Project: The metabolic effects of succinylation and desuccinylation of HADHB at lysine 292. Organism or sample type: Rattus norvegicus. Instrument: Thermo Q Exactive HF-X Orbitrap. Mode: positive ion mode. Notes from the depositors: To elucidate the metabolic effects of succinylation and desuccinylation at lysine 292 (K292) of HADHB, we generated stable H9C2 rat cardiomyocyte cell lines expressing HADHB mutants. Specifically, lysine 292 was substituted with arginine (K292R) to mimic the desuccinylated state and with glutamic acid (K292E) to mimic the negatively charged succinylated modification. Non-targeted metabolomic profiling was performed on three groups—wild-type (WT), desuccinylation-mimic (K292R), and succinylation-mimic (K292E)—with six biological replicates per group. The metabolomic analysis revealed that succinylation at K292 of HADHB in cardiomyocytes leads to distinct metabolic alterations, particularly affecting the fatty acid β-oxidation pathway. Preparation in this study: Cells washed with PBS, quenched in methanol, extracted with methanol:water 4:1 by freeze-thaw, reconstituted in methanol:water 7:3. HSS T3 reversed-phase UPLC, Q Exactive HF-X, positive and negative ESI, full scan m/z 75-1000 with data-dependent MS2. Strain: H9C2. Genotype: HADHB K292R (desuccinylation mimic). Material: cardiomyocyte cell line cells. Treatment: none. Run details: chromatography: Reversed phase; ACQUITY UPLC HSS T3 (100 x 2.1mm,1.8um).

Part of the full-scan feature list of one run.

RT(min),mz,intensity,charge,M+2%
8.76,433.3363,2.0e6,-,-
8.76,417.3404,1.9e6,-,-
8.76,381.7404,1.7e6,-,-
8.76,142.0702,1.6e6,-,-
8.76,127.0338,1.4e6,-,-
8.77,118.0472,8.8e6,-,-
8.77,478.3285,8.2e6,-,-
8.77,198.0169,7.5e6,-,-
8.77,393.7378,7.1e6,2,-
8.77,242.2840,7.0e6,-,-
8.77,406.7462,6.2e6,2,-
8.77,772.5876,5.6e6,-,-
8.77,199.0145,5.5e6,-,-
8.77,270.3156,5.4e6,-,-
8.77,115.9645,5.2e6,-,-
8.77,392.2836,5.2e6,2,-
8.77,110.0291,5.2e6,-,-
8.77,399.2656,4.3e6,-,-
8.77,385.7543,4.2e6,-,-
8.77,726.5471,4.0e6,-,-
8.77,402.7354,4.0e6,-,-
8.77,812.6096,3.5e6,-,-
8.77,389.7280,3.1e6,-,-
8.77,209.0135,2.9e6,-,-
8.77,252.0195,2.7e6,-,-
8.77,143.9810,2.6e6,-,-
8.77,781.5618,2.4e6,-,-
8.77,149.5055,2.4e6,-,-
8.77,131.0349,2.3e6,-,-
8.77,445.4076,1.6e6,-,-
8.77,78.1759,1.6e6,-,-
8.77,84.2839,1.5e6,-,-
8.77,397.3361,1.2e6,-,-
8.78,407.7565,8.5e6,2,-
8.78,130.4922,7.3e6,-,-
8.78,776.5558,6.5e6,-,-
8.78,358.3684,4.0e6,-,-
8.78,100.5105,4.0e6,-,-
8.78,343.2869,3.6e6,-,-
8.78,418.7499,2.8e6,-,-
8.78,308.0909,2.6e6,-,-
8.78,729.5954,2.0e6,-,-
8.78,217.9794,1.8e6,-,-
8.78,380.3369,1.5e6,-,-
8.78,106.0500,1.3e6,-,-
8.80,206.9917,4.1e6,-,-
8.80,116.0154,3.7e6,-,-
8.80,237.9444,3.6e6,-,-
8.80,338.3423,3.4e6,-,-
8.80,413.7806,2.5e6,-,-
8.80,420.7621,2.4e6,-,-
8.80,256.2638,2.3e6,-,-
8.80,284.2950,1.9e6,-,-
8.80,731.5456,1.9e6,-,-
8.80,228.1956,1.3e6,-,-
8.80,282.2793,1.3e6,-,-
8.80,380.3090,1.2e6,-,-
8.81,369.3520,8.9e6,-,-
8.81,204.9950,7.3e6,-,-
8.81,115.0159,4.4e6,-,-
8.81,396.3316,4.0e6,-,-
8.81,115.0868,2.1e6,-,-
8.81,112.0508,1.6e6,-,-
8.81,153.0406,1.5e6,-,-
8.81,162.9844,1.3e6,-,-
8.81,171.5186,1.3e6,-,-
8.81,200.0133,1.1e6,-,-
8.82,150.5055,4.3e6,-,-
8.82,208.9911,2.9e6,-,-
8.82,146.1654,2.6e6,-,-
8.82,348.0712,2.3e6,-,-
8.82,129.1387,2.2e6,-,-
8.82,112.1124,1.8e6,-,-
8.82,96.0449,1.3e6,-,-
8.82,148.0606,1.2e6,-,-
8.83,103.5080,1.1e6,-,-
8.83,111.0440,1.1e6,-,-
8.85,308.2790,5.1e6,-,-
8.85,81.0703,1.4e6,-,-
8.85,121.0285,1.0e6,-,-
8.86,370.3548,2.8e6,-,-
8.86,120.0808,1.4e6,-,-
8.86,612.1816,1.2e6,-,-
8.87,591.9815,7.1e6,1,-
8.87,166.0862,2.0e6,-,-
8.87,238.9524,1.1e6,-,-
8.88,151.5071,1.8e6,-,-
8.90,835.3573,1.8e6,-,-
8.91,147.0308,4.3e6,-,-
8.91,137.0376,1.7e6,-,-
8.91,309.2829,9.3e5,-,-
8.92,307.5104,2.8e6,-,-
8.92,205.0565,1.1e6,-,-
8.93,110.0111,5.2e6,-,-
8.93,934.3411,1.7e6,-,-
8.93,357.9319,1.6e6,-,-
8.93,233.1177,1.4e6,-,-
8.93,241.0019,1.4e6,-,-
8.93,171.5183,1.1e6,-,-
8.95,94.0658,7.7e6,-,-
8.95,296.9258,7.2e6,-,-
8.98,77.9993,2.6e6,-,-
8.98,239.0303,1.1e6,-,-
8.98,142.1229,1.0e6,-,-
9.00,141.0144,1.1e6,-,-
9.01,110.0292,7.2e6,-,-
9.01,110.0358,1.5e6,-,-
9.02,364.4799,6.8e6,-,-
9.02,549.9665,2.3e6,-,-
9.02,102.1154,1.8e6,-,-
9.02,202.9696,1.4e6,-,-
9.02,277.9710,1.3e6,-,-
9.02,519.1357,1.3e6,-,-
9.02,109.7197,1.2e6,-,-
9.02,346.9179,1.2e6,-,-
9.03,213.9827,9.8e6,-,-
9.03,215.9813,4.4e6,-,-
9.03,107.5176,1.8e6,-,-
9.03,149.9884,1.0e6,-,-
9.05,138.4953,8.2e6,-,-
9.05,196.9798,2.3e6,-,-
9.05,188.0491,2.0e6,-,-
9.05,131.0349,1.6e6,-,-
9.05,96.0450,1.3e6,-,-
9.05,225.0314,1.1e6,-,-
9.05,186.1183,8.0e5,-,-
9.06,881.8295,2.8e6,-,-
9.06,194.0219,2.2e6,-,-
9.06,171.9929,1.4e6,-,-
9.07,165.9829,5.6e6,-,-
9.07,145.0351,5.1e6,-,-
9.07,109.0266,1.2e6,-,-
9.08,146.0195,7.1e6,-,-
9.08,110.0274,6.4e6,-,-
9.08,105.5203,5.3e6,-,-
9.08,197.0182,3.3e6,-,-
9.08,199.9753,3.0e6,-,-
9.08,357.9317,1.8e6,-,-
9.08,343.4746,1.3e6,-,-
9.08,408.9182,1.1e6,-,-
9.08,120.0808,1.1e6,-,-
9.08,163.1245,1.1e6,-,-
9.10,181.9782,4.1e6,-,-
9.10,275.9841,1.0e6,-,-
9.10,294.9313,9.7e5,-,-
9.11,370.9627,4.2e6,-,-
9.11,77.9993,3.0e6,-,-
9.11,202.0158,2.9e6,-,-
9.11,125.5297,2.9e6,-,-
9.11,610.1865,2.4e6,-,-
9.11,110.0063,2.0e6,-,-
9.11,297.9269,1.4e6,-,-
9.11,89.0034,1.1e6,-,-
9.11,313.9627,8.5e5,-,-
9.12,90.0090,8.3e6,-,-
9.12,99.0144,8.0e6,-,-
9.12,116.5244,5.6e6,-,-
9.12,110.0133,4.5e6,-,-
9.12,119.5232,3.8e6,-,-
9.12,150.0565,3.2e6,-,-
9.12,364.9819,1.6e6,-,-
9.13,208.0697,2.6e6,-,-
9.13,332.9341,2.5e6,-,-
9.13,155.0053,2.3e6,-,-
9.13,110.0372,1.5e6,-,-
9.13,334.8825,1.5e6,-,-
9.13,109.0275,1.0e6,-,-
9.13,343.9680,9.5e5,-,-
9.13,106.5394,8.1e5,-,-
9.15,114.5256,3.9e6,-,-
9.15,193.0062,2.2e6,-,-
9.15,126.5348,1.7e6,-,-
9.15,126.0219,1.3e6,-,-
9.16,684.1982,1.3e6,-,-
9.16,115.0869,1.2e6,-,-
9.16,367.8908,8.9e5,-,-
9.16,114.9640,8.8e5,-,-
9.16,149.0307,7.0e5,-,-
9.17,83.0635,1.8e6,-,-
9.17,153.0405,1.2e6,-,-
9.17,136.1121,1.0e6,-,-
9.18,97.5148,8.6e6,-,-
9.18,218.9846,2.4e6,-,-
9.18,139.4969,2.2e6,-,-
9.18,99.0104,1.8e6,-,-
9.18,247.2270,1.7e6,-,-
9.18,252.9669,1.7e6,-,-
9.18,75.0575,1.1e6,-,-
9.18,85.0289,9.8e5,-,-
9.18,110.0001,8.2e5,-,-
9.18,113.5187,7.4e5,-,-
9.20,174.9534,3.4e6,-,-
9.20,549.9735,1.3e6,-,-
9.20,160.9837,9.0e5,-,-
9.20,149.0162,8.2e5,-,-
9.20,155.0094,8.0e5,-,-
9.20,163.0463,7.3e5,-,-
9.21,233.9602,1.1e6,-,-
9.21,328.0108,1.1e6,-,-
9.22,232.9613,1.7e6,-,-
9.22,270.9335,1.5e6,-,-
9.22,170.9611,8.9e5,-,-
9.22,149.9883,7.7e5,-,-
9.22,98.9808,7.4e5,-,-
9.23,143.0400,2.5e6,-,-
9.23,129.4919,1.1e6,-,-
9.23,122.0251,1.1e6,-,-
9.23,225.0317,1.1e6,-,-
9.23,95.0608,8.4e5,-,-
9.23,113.9593,8.0e5,-,-
9.23,201.0888,7.9e5,-,-
9.24,227.0600,3.5e6,-,-
9.24,185.0501,2.1e6,-,-
9.24,235.9590,1.9e6,-,-
9.24,121.0236,1.8e6,-,-
9.24,281.0217,1.7e6,-,-
9.24,378.9582,1.6e6,-,-
9.24,202.9944,6.9e5,-,-
9.24,106.0658,6.8e5,-,-
9.24,252.9968,6.3e5,-,-
9.24,120.1024,6.1e5,-,-
9.26,103.0393,4.3e6,-,-
9.26,519.1421,1.4e6,-,-
9.26,166.0227,1.3e6,-,-
9.26,447.3484,8.3e5,-,-
9.26,157.9744,7.8e5,-,-
9.26,330.0087,7.7e5,-,-
9.27,150.0203,1.3e6,-,-
9.27,130.1593,9.2e5,-,-
9.27,113.0713,6.8e5,-,-
9.28,217.1593,9.6e5,-,-
9.30,110.0119,2.9e6,-,-
9.30,155.0053,1.4e6,-,-
9.30,380.3090,8.9e5,-,-
9.30,145.0084,8.5e5,-,-
9.30,373.2354,7.1e5,-,-
9.31,367.8908,9.8e5,-,-
9.31,150.0049,9.3e5,-,-
9.33,110.0305,2.7e6,-,-
9.33,110.0135,2.5e6,-,-
9.33,102.0383,1.0e6,-,-
9.33,98.9807,9.6e5,-,-
9.33,221.0106,6.7e5,-,-
9.34,165.9943,3.4e6,-,-
9.34,115.5222,3.1e6,-,-
9.34,160.9839,8.4e5,-,-
9.34,226.0971,7.5e5,-,-
9.36,186.0444,8.5e5,-,-
9.36,228.1956,8.1e5,-,-
9.36,85.0846,7.0e5,-,-
9.37,141.0144,1.3e6,-,-
9.37,538.1629,7.9e5,-,-
9.37,97.0401,7.0e5,-,-
9.38,106.5394,6.5e5,-,-
9.38,216.0167,6.1e5,-,-
9.38,85.0505,6.0e5,-,-
9.40,380.3090,9.2e5,-,-
9.40,157.9883,8.3e5,-,-
9.40,149.0309,8.3e5,-,-
9.40,206.1475,7.8e5,-,-
9.40,111.0558,7.6e5,-,-
9.40,191.9629,5.9e5,-,-
9.41,299.0611,9.0e5,-,-
9.41,155.0705,8.6e5,-,-
9.41,195.0875,6.7e5,-,-
9.41,114.9678,6.5e5,-,-
9.41,284.2951,6.5e5,-,-
9.42,292.2355,8.5e5,-,-
9.42,95.0608,8.2e5,-,-
9.42,124.0761,6.1e5,-,-
9.43,98.5157,1.2e6,-,-
9.43,186.0444,9.0e5,-,-
9.43,252.9972,8.2e5,-,-
9.43,207.9941,8.0e5,-,-
9.43,129.0661,7.8e5,-,-
9.43,151.0755,7.6e5,-,-
9.43,82.0229,7.2e5,-,-
9.43,97.5341,7.0e5,-,-
9.43,277.9708,7.0e5,-,-
9.45,84.0813,9.8e6,-,-
9.45,110.0056,7.8e5,-,-
9.45,172.1699,7.0e5,-,-
9.45,141.9592,6.6e5,-,-
9.46,163.0472,7.3e5,-,-
9.47,213.1852,6.6e5,-,-
9.48,149.0162,8.2e5,-,-
9.48,153.0407,7.6e5,-,-
9.48,142.0864,7.4e5,-,-
9.48,129.9925,7.4e5,-,-
9.50,367.8905,7.4e5,-,-
9.51,199.0393,9.1e5,-,-
9.51,106.5394,7.8e5,-,-
9.51,353.3089,6.6e5,-,-
9.53,83.0634,1.3e6,-,-
9.53,249.1852,6.3e5,-,-
9.55,127.0867,7.0e5,-,-
9.56,142.0263,8.4e5,-,-
9.56,380.3092,8.2e5,-,-
9.56,222.0554,6.6e5,-,-
9.57,223.0968,6.2e5,-,-
9.58,75.0573,8.7e5,-,-
9.58,209.0087,8.3e5,-,-
9.60,149.9882,7.8e5,-,-
9.61,85.0766,3.0e6,-,-
9.61,241.0496,7.5e5,-,-
9.61,151.0156,6.4e5,-,-
9.61,686.2007,6.3e5,-,-
9.61,263.0114,6.1e5,-,-
9.62,175.0968,7.4e5,-,-
9.62,88.1127,6.2e5,-,-
9.63,127.0866,6.9e5,-,-
9.63,240.0307,6.7e5,-,-
9.64,401.2867,1.6e6,-,-
9.64,85.0512,8.1e5,-,-
9.66,255.2321,7.5e5,-,-
9.67,217.0102,6.6e5,-,-
9.67,113.0713,6.2e5,-,-
9.68,106.5394,9.5e5,-,-
9.68,252.9671,6.8e5,-,-
9.68,143.0815,6.8e5,-,-
9.68,107.5176,6.7e5,-,-
9.68,156.0420,6.4e5,-,-
9.70,99.0559,9.6e5,-,-
9.70,195.0875,7.2e5,-,-
9.70,179.1072,6.3e5,-,-
9.71,521.1351,8.8e5,-,-
9.71,356.0710,8.3e5,-,-
9.71,168.1235,7.9e5,-,-
9.71,147.0806,7.2e5,-,-
9.71,137.0251,6.8e5,-,-
9.71,170.9851,6.3e5,-,-
9.72,348.0701,7.9e5,-,-
9.73,120.0809,8.8e5,-,-
9.73,234.9434,6.3e5,-,-
9.74,111.0557,6.8e5,-,-
9.74,170.0815,6.8e5,-,-
9.76,85.0509,6.6e5,-,-
9.76,199.0388,6.1e5,-,-
9.77,146.0530,7.3e5,-,-
9.78,91.0088,6.7e5,-,-
9.78,163.1119,6.2e5,-,-
9.79,219.1745,1.1e6,-,-
9.79,109.0765,6.0e5,-,-
9.81,155.9679,1.7e6,-,-
9.81,447.1189,8.3e5,-,-
9.81,196.0689,7.9e5,-,-
9.81,308.0909,5.9e5,-,-
9.82,98.9808,7.2e5,-,-
9.82,134.9967,6.9e5,-,-
9.83,155.1431,8.3e5,-,-
9.83,186.0760,7.8e5,-,-
9.84,232.9613,8.2e5,-,-
9.84,186.0440,7.5e5,-,-
9.87,251.9555,6.9e5,-,-
9.87,114.9643,6.4e5,-,-
